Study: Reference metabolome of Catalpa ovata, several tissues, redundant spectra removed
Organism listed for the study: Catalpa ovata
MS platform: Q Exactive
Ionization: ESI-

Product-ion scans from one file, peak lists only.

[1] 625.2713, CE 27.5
# Dominant (> 30 %)
625.2711 99.0075 59.0125 71.0125 89.0231 113.0233 149.0445 101.0232 191.0556 493.2293

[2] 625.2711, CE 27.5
# Intermediate (5–30 %)
397.1354 83.0126 89.0232 227.1287 415.1463
# Dominant (> 30 %)
209.1177 625.2741 101.0232 71.0125 59.0125

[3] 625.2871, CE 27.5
# Intermediate (5–30 %)
153.0187 61.9871 71.0126 59.0125 85.0282 161.0238
# Dominant (> 30 %)
625.2870 108.0206 152.0107 109.0285

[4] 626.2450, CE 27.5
# Minor (≤ 5 %)
161.0235 59.0125 591.2060
# Dominant (> 30 %)
61.9870

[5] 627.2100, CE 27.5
# Minor (≤ 5 %)
452.1501 496.1717 540.1678 572.1552
# Intermediate (5–30 %)
495.1677 552.1964 481.1497 595.1824
# Dominant (> 30 %)
627.2095 551.1940

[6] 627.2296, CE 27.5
# Minor (≤ 5 %)
71.0125 59.0125 138.0268 101.0232 94.0367
# Intermediate (5–30 %)
345.1553 447.2585 627.2297
# Dominant (> 30 %)
137.0234 93.0333

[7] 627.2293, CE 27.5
# Minor (≤ 5 %)
138.0268 71.0126 225.0070
# Intermediate (5–30 %)
80.9639
# Dominant (> 30 %)
137.0235 93.0334

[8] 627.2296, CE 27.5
# Minor (≤ 5 %)
138.0268 136.0156
# Intermediate (5–30 %)
627.2272
# Dominant (> 30 %)
137.0235

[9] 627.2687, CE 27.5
# Intermediate (5–30 %)
225.0069 94.9796 79.9561 164.9855 71.0125 137.0235 161.0236 59.0124
# Dominant (> 30 %)
627.2649 80.9639

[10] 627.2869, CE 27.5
# Intermediate (5–30 %)
89.0231 113.0232 85.0282 73.0282 99.0076
# Dominant (> 30 %)
627.2865 71.0125 59.0125 495.2447 101.0232

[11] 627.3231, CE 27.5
# Intermediate (5–30 %)
101.0232 89.0232 85.0283 113.0233 448.2622 73.0282
# Dominant (> 30 %)
447.2597 627.3232 59.0125 71.0125

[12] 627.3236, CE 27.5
# Minor (≤ 5 %)
83.0126
# Intermediate (5–30 %)
59.0125 71.0125 101.0232 85.0282 113.0233 465.2702 89.0232 73.0282
# Dominant (> 30 %)
627.3234

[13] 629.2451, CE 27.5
# Minor (≤ 5 %)
138.0267
# Intermediate (5–30 %)
629.2451
# Dominant (> 30 %)
137.0234

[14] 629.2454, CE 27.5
# Minor (≤ 5 %)
135.0440 329.1602 133.0285 138.0268
# Intermediate (5–30 %)
347.1708 161.0236 629.2444 179.0342
# Dominant (> 30 %)
137.0234 93.0333

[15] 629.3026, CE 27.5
# Intermediate (5–30 %)
71.0125 101.0232 85.0282 59.0125 113.0233 73.0281 179.0340 335.2075
# Dominant (> 30 %)
629.3026 497.2607

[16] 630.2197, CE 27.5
# Minor (≤ 5 %)
85.0282 135.0443 89.0231
# Intermediate (5–30 %)
113.0233 71.0125 59.0125 162.0269
# Dominant (> 30 %)
161.0235 630.2173 133.0285

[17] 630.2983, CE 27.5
# Minor (≤ 5 %)
161.0235 179.0343 135.0444 133.0286
# Dominant (> 30 %)
61.9871

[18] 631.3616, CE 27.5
# Intermediate (5–30 %)
110.9841 78.9577 163.1122 167.0105 423.2520
# Dominant (> 30 %)
255.2326 207.1019 225.1129 631.3627 109.0648

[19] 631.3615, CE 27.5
# Intermediate (5–30 %)
78.9577 110.9842 163.1119 423.2516 167.0106
# Dominant (> 30 %)
255.2327 225.1127 207.1020 631.3617 109.0648

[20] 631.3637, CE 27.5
# Minor (≤ 5 %)
146.0318 61.9870
# Intermediate (5–30 %)
588.3774 119.0491 631.3621 163.0393
# Dominant (> 30 %)
145.0285 587.3737 117.0334

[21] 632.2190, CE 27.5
# Minor (≤ 5 %)
135.0442
# Intermediate (5–30 %)
133.0285 570.2271 113.0234 59.0125 71.0126 89.0232
# Dominant (> 30 %)
161.0235 569.2238 61.9870

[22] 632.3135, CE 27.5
# Minor (≤ 5 %)
145.0286 119.0493 471.1296 179.0342 161.0236 163.0393 307.0823 135.0443
# Dominant (> 30 %)
61.9870

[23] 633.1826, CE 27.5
# Intermediate (5–30 %)
121.0285 59.0125 149.0235 71.0126 371.1134 151.0392 123.0442
# Dominant (> 30 %)
179.0342 209.0449 99.0076

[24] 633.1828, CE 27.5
# Minor (≤ 5 %)
161.0445 89.0232 83.0126 85.0282 161.0238
# Intermediate (5–30 %)
101.0232 71.0125 73.0282 113.0233
# Dominant (> 30 %)
59.0125

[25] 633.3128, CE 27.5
# Intermediate (5–30 %)
101.0232 113.0233 119.0340 454.2529 471.3120
# Dominant (> 30 %)
453.2491 59.0125 633.3123 71.0126 89.0232

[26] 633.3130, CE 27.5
# Intermediate (5–30 %)
89.0232 101.0233 61.9871 113.0234 454.2526 85.0282
# Dominant (> 30 %)
453.2493 59.0125 633.3127 71.0126

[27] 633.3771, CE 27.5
# Intermediate (5–30 %)
227.1286 78.9578 110.9841 256.2363 423.2506 210.1208 167.0106
# Dominant (> 30 %)
209.1177 255.2327 633.3770

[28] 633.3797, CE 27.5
# Minor (≤ 5 %)
146.0318 163.0391
# Intermediate (5–30 %)
117.0335 119.0492 604.3738
# Dominant (> 30 %)
145.0285 633.3795 603.3690

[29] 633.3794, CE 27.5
# Minor (≤ 5 %)
146.0321 589.3901
# Intermediate (5–30 %)
117.0335 119.0491 163.0393
# Dominant (> 30 %)
633.3793 145.0285

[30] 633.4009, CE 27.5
# Minor (≤ 5 %)
145.0283 101.0231 59.0125 61.9870 71.0125 471.3476 78.9578 117.0337 85.0281
# Dominant (> 30 %)
633.4003

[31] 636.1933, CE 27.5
# Intermediate (5–30 %)
285.0405 161.0235 351.0568 133.0285 113.0234 148.0394 71.0125 85.0282
# Dominant (> 30 %)
179.0342 135.0441

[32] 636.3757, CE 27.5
# Minor (≤ 5 %)
255.2323 59.0124
# Intermediate (5–30 %)
78.9577 152.9945
# Dominant (> 30 %)
61.9870

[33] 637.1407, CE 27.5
# Intermediate (5–30 %)
133.0284
# Dominant (> 30 %)
315.0508 285.0403 351.0567 179.0342 300.0274 135.0442 161.0235 71.0125 113.0233

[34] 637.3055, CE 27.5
# Minor (≤ 5 %)
73.9819 161.0237 71.0126 285.0410 59.0126
# Intermediate (5–30 %)
209.1180
# Dominant (> 30 %)
136.9905 74.9897

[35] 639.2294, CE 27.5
# Intermediate (5–30 %)
117.0335 61.9871 595.2395 59.0126 113.0233 161.0236 71.0125 119.0493 163.0393
# Dominant (> 30 %)
145.0286

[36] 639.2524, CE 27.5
# Intermediate (5–30 %)
59.0125 135.0443 89.0232
# Dominant (> 30 %)
161.0235 477.1985 99.0076 179.0341 71.0125 113.0233 133.0285

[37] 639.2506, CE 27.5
# Intermediate (5–30 %)
59.0125 113.0233 89.0232 301.0347 85.0283 179.0341
# Dominant (> 30 %)
477.1975 99.0076 71.0125 161.0235

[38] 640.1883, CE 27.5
# Minor (≤ 5 %)
101.0232 162.0270
# Intermediate (5–30 %)
133.0285 578.1962 145.0286 59.0125 71.0125
# Dominant (> 30 %)
161.0235 577.1923 61.9870

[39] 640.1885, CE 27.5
# Intermediate (5–30 %)
133.0285 163.0392 117.0335 119.0491 578.1955 71.0126
# Dominant (> 30 %)
161.0235 61.9870 145.0286 577.1924

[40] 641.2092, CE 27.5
# Intermediate (5–30 %)
133.0286 113.0233 641.2049 461.1667 71.0126 85.0282
# Dominant (> 30 %)
161.0236 137.0235 623.1976 135.0442

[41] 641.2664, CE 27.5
# Intermediate (5–30 %)
71.0125 101.0232 59.0125 480.2164 85.0282 641.2666 113.0233 73.0282 89.0231
# Dominant (> 30 %)
479.2131

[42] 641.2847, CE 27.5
# Intermediate (5–30 %)
225.0069 94.9797 79.9561 71.0125 164.9855 61.9869 209.1177 59.0125
# Dominant (> 30 %)
641.2842 80.9639

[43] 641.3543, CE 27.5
# Minor (≤ 5 %)
447.2235 253.0926 59.0125 101.0231
# Intermediate (5–30 %)
183.1384 212.1367
# Dominant (> 30 %)
211.1333

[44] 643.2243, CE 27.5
# Minor (≤ 5 %)
101.0233 89.0232 85.0282
# Intermediate (5–30 %)
109.0285 153.0185 71.0126 59.0125
# Dominant (> 30 %)
643.2238 152.0106 108.0205

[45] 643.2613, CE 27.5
# Minor (≤ 5 %)
89.0232 327.1449 113.0233
# Intermediate (5–30 %)
71.0125 643.2575 59.0125 101.0232
# Dominant (> 30 %)
123.0441 153.0548 345.1553

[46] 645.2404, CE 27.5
# Intermediate (5–30 %)
109.0285 153.0185 71.0126 101.0232 85.0282 59.0125 347.1704
# Dominant (> 30 %)
645.2394 152.0106 108.0205

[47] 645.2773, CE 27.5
# Intermediate (5–30 %)
627.1353 329.1605 71.0125 161.0236 645.2758 101.0232 259.0245
# Dominant (> 30 %)
123.0441 153.0548 347.1710

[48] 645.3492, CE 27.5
# Intermediate (5–30 %)
213.1491 61.9871 71.0126 207.1381 225.1491 73.0283
# Dominant (> 30 %)
269.1393 645.3500 59.0125 209.1179

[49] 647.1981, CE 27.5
# Minor (≤ 5 %)
146.0320 101.0232
# Intermediate (5–30 %)
117.0335 603.2078 59.0125 119.0492 163.0392 201.1126 71.0125
# Dominant (> 30 %)
145.0285

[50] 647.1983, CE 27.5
# Intermediate (5–30 %)
101.0232 99.0076 71.0127 113.0232
# Dominant (> 30 %)
151.0392 136.0156 83.0126 647.1975 357.1344 127.0027

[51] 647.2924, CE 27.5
# Intermediate (5–30 %)
89.0232 85.0282 544.2842 562.2939
# Dominant (> 30 %)
59.0125 543.2811 561.2914 71.0125 113.0233 101.0232

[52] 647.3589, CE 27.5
# Minor (≤ 5 %)
146.0321 163.0393
# Intermediate (5–30 %)
117.0336 119.0492
# Dominant (> 30 %)
145.0286 647.3589

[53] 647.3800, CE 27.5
# Intermediate (5–30 %)
161.0236 179.0552 85.0283
# Dominant (> 30 %)
59.0125 455.3166 89.0232 71.0125 101.0233 119.0339 113.0233

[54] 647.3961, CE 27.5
# Minor (≤ 5 %)
177.0186 59.0125 105.0335 134.0358
# Intermediate (5–30 %)
133.0285 132.0207 632.3709
# Dominant (> 30 %)
647.3953 175.0393 160.0157

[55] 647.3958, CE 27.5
# Minor (≤ 5 %)
105.0334 134.0371 176.0432
# Intermediate (5–30 %)
133.0285 132.0206 632.3705 177.0189
# Dominant (> 30 %)
647.3951 175.0394 160.0157

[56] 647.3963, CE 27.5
# Minor (≤ 5 %)
632.3754 177.0185 134.0369 161.0238
# Intermediate (5–30 %)
133.0285 59.0125 132.0208
# Dominant (> 30 %)
647.3953 175.0393 160.0159

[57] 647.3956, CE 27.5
# Minor (≤ 5 %)
134.0370 177.0189 59.0124 161.0221
# Intermediate (5–30 %)
133.0285 132.0208 632.3704
# Dominant (> 30 %)
647.3948 175.0394 160.0158

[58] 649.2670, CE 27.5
# Intermediate (5–30 %)
78.9578 517.1877 255.2324 59.0125 381.1312 413.1578 575.2295 225.1123
# Dominant (> 30 %)
649.2679 152.9949

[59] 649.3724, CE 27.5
# Intermediate (5–30 %)
413.1582 209.1178 255.2330 649.3716 225.1129 96.9684 617.3443
# Dominant (> 30 %)
152.9949 78.9578 381.1317

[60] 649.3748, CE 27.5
# Minor (≤ 5 %)
146.0318
# Intermediate (5–30 %)
117.0335 119.0492 163.0392
# Dominant (> 30 %)
145.0286 649.3746

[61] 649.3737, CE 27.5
# Minor (≤ 5 %)
119.0493 163.0393 146.0318
# Intermediate (5–30 %)
117.0335 487.3427
# Dominant (> 30 %)
145.0285 649.3745

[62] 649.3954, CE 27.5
# Minor (≤ 5 %)
85.0282 61.9871 73.0282 113.0232
# Intermediate (5–30 %)
487.3431 71.0125 101.0233 59.0125 631.3838
# Dominant (> 30 %)
649.3956

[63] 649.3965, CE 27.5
# Intermediate (5–30 %)
85.0283 161.0448 59.0126 606.4097 113.0234 73.0282 83.0126
# Dominant (> 30 %)
605.4062 71.0126 101.0233

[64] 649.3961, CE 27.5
# Intermediate (5–30 %)
59.0125 71.0125 605.4056 101.0232 487.3429 85.0282 113.0232 89.0232 161.0448
# Dominant (> 30 %)
649.3956

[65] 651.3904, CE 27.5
# Intermediate (5–30 %)
634.3832 513.3220 117.0335 163.0392 589.3897
# Dominant (> 30 %)
633.3795 121.0285 145.0286 651.3903 119.0492

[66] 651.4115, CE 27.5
# Minor (≤ 5 %)
101.0233 113.0234 61.9870 119.0340
# Intermediate (5–30 %)
472.3514 89.0232 71.0126 59.0125 179.0555
# Dominant (> 30 %)
471.3479

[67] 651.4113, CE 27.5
# Minor (≤ 5 %)
113.0235 119.0340
# Intermediate (5–30 %)
472.3512 89.0232 71.0126 59.0125 179.0554 61.9870 101.0232
# Dominant (> 30 %)
471.3479

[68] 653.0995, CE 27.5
# Intermediate (5–30 %)
72.9918 193.0347 59.0125 111.0077
# Dominant (> 30 %)
301.0353 351.0566 113.0233 71.0125 85.0282 139.0028

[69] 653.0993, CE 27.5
# Intermediate (5–30 %)
113.0233 71.0126 85.0283 653.0984 193.0347 72.9918 302.0385 75.0075
# Dominant (> 30 %)
301.0352 351.0568

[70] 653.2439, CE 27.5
# Minor (≤ 5 %)
161.0235
# Intermediate (5–30 %)
653.2438 269.1392 345.1553 59.0125 431.1924 113.0233 71.0126
# Dominant (> 30 %)
119.0491 163.0392

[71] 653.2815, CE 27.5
# Intermediate (5–30 %)
71.0126 229.0867 161.0445 187.0756 95.0127 59.0126
# Dominant (> 30 %)
230.0944 113.0233 201.0551 85.0282

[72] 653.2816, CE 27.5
# Intermediate (5–30 %)
71.0125 161.0446 229.0865 187.0756 95.0126 201.0908
# Dominant (> 30 %)
230.0943 113.0233 201.0551 85.0282

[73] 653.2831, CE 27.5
# Intermediate (5–30 %)
161.0447 229.0866 187.0758 59.0125
# Dominant (> 30 %)
230.0944 113.0233 201.0552 455.2652 85.0283 71.0126

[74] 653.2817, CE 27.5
# Intermediate (5–30 %)
161.0446 187.0757 95.0126 161.0243
# Dominant (> 30 %)
230.0945 113.0234 201.0551 85.0283 229.0867 71.0125

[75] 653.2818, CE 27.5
# Intermediate (5–30 %)
133.0285
# Dominant (> 30 %)
653.2753 161.0236 137.0234 179.0341 59.0125 113.0233 93.0334 71.0126 135.0442

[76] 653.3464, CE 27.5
# Intermediate (5–30 %)
359.1263 429.2045 195.1385 447.2149 96.9685
# Dominant (> 30 %)
78.9578 152.9949 223.1336 653.3475 293.2124

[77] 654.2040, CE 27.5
# Intermediate (5–30 %)
133.0285 113.0233 71.0125 592.2119 85.0283 59.0125 162.0270
# Dominant (> 30 %)
161.0235 591.2081 61.9870

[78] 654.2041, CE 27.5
# Intermediate (5–30 %)
113.0233 133.0285 71.0125 230.0939 592.2111 85.0282 59.0125
# Dominant (> 30 %)
61.9870 161.0235 591.2083

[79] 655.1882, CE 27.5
# Minor (≤ 5 %)
138.0267 369.0814 123.0440 68.9970 113.0234 94.0365 71.0124
# Intermediate (5–30 %)
655.1867
# Dominant (> 30 %)
137.0234 93.0333

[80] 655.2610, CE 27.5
# Minor (≤ 5 %)
71.0125 120.0525 59.0125 137.0233 93.0334 101.0231
# Intermediate (5–30 %)
655.2584 347.1714
# Dominant (> 30 %)
119.0492 163.0392

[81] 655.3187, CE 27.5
# Intermediate (5–30 %)
85.0282 179.0342 133.0283
# Dominant (> 30 %)
551.3073 59.0125 569.3177 71.0125 161.0236 101.0232 113.0233

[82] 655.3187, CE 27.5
# Intermediate (5–30 %)
85.0282 179.0342 133.0283
# Dominant (> 30 %)
551.3073 59.0125 569.3177 71.0125 161.0236 101.0232 113.0233

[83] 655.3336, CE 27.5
# Minor (≤ 5 %)
253.0925 211.1329 83.0489 163.1120 59.0125
# Intermediate (5–30 %)
210.1212 227.1286
# Dominant (> 30 %)
209.1177

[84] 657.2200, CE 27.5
# Minor (≤ 5 %)
521.1508 61.9869
# Intermediate (5–30 %)
553.1730 507.1685 78.9577 554.1758 549.1785 581.2028 152.9950
# Dominant (> 30 %)
657.2208

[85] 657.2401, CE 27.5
# Intermediate (5–30 %)
387.1447 180.0420 209.0813 179.0342 435.1656 194.0576
# Dominant (> 30 %)
59.0125 225.0764 195.0656 165.0184

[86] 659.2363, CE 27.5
# Minor (≤ 5 %)
59.0126 496.1765 556.1921
# Intermediate (5–30 %)
512.1700 555.1901 61.9870 627.2146 528.1669 536.1695
# Dominant (> 30 %)
659.2357

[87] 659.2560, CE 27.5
# Minor (≤ 5 %)
145.0286 168.0376 329.1599 156.0055
# Intermediate (5–30 %)
347.1709 123.0441 659.2554
# Dominant (> 30 %)
167.0341 152.0106 108.0205

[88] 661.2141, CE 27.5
# Minor (≤ 5 %)
85.0282
# Intermediate (5–30 %)
119.0491 617.2242 59.0125 71.0125 113.0233 223.0609
# Dominant (> 30 %)
145.0285 163.0392 117.0335

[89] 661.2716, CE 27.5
# Intermediate (5–30 %)
59.0125 71.0126 127.0026 89.0232 99.0077 125.0233 73.0282
# Dominant (> 30 %)
661.2719 101.0232 83.0126

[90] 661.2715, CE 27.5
# Intermediate (5–30 %)
59.0125 127.0027 71.0125 89.0233 73.0282 99.0076 113.0233
# Dominant (> 30 %)
661.2715 101.0232 83.0126

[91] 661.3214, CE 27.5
# Intermediate (5–30 %)
271.2280 71.0126 59.0125 171.0054 101.0233 85.0282
# Dominant (> 30 %)
661.3208 152.9950 78.9578 433.2807

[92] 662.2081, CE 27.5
# Intermediate (5–30 %)
113.0232 173.0237 85.0283 174.0551
# Dominant (> 30 %)
662.2090 161.0235 179.0341 135.0441 133.0285 200.0345

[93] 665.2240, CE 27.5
# Intermediate (5–30 %)
117.0335 665.2194 136.0157 151.0392 119.0491 343.1185 163.0391 503.3373
# Dominant (> 30 %)
145.0285 307.0822

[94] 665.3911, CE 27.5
# Intermediate (5–30 %)
486.3307 467.3167 89.0232 71.0126 59.0126 161.0237 179.0555 101.0234 61.9870
# Dominant (> 30 %)
485.3274

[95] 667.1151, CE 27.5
# Intermediate (5–30 %)
71.0125 85.0282 300.0274 193.0347 72.9918 59.0125 75.0075
# Dominant (> 30 %)
351.0568 315.0507 113.0233

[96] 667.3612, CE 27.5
# Intermediate (5–30 %)
78.9577 195.1387 110.9841 171.1019 205.1227 277.2182 59.0126
# Dominant (> 30 %)
223.1336 293.2123 667.3610

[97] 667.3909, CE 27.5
# Intermediate (5–30 %)
101.0232 504.3417 89.0231 113.0233 85.0282 145.0286
# Dominant (> 30 %)
667.3915 505.3428 71.0126 59.0125

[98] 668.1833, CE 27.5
# Intermediate (5–30 %)
113.0233 137.0234 621.1826 150.0312 71.0125
# Dominant (> 30 %)
668.1828 179.0342 135.0441 161.0235 133.0284

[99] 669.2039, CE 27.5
# Intermediate (5–30 %)
135.0441 123.0441 161.0235 151.0392 637.1767 149.0235 133.0285 113.0233
# Dominant (> 30 %)
177.0185 179.0342

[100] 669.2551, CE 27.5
# Intermediate (5–30 %)
117.0335 361.1652 119.0492 160.0158 175.0393 165.0549 163.0392
# Dominant (> 30 %)
145.0286 307.0823 669.2579
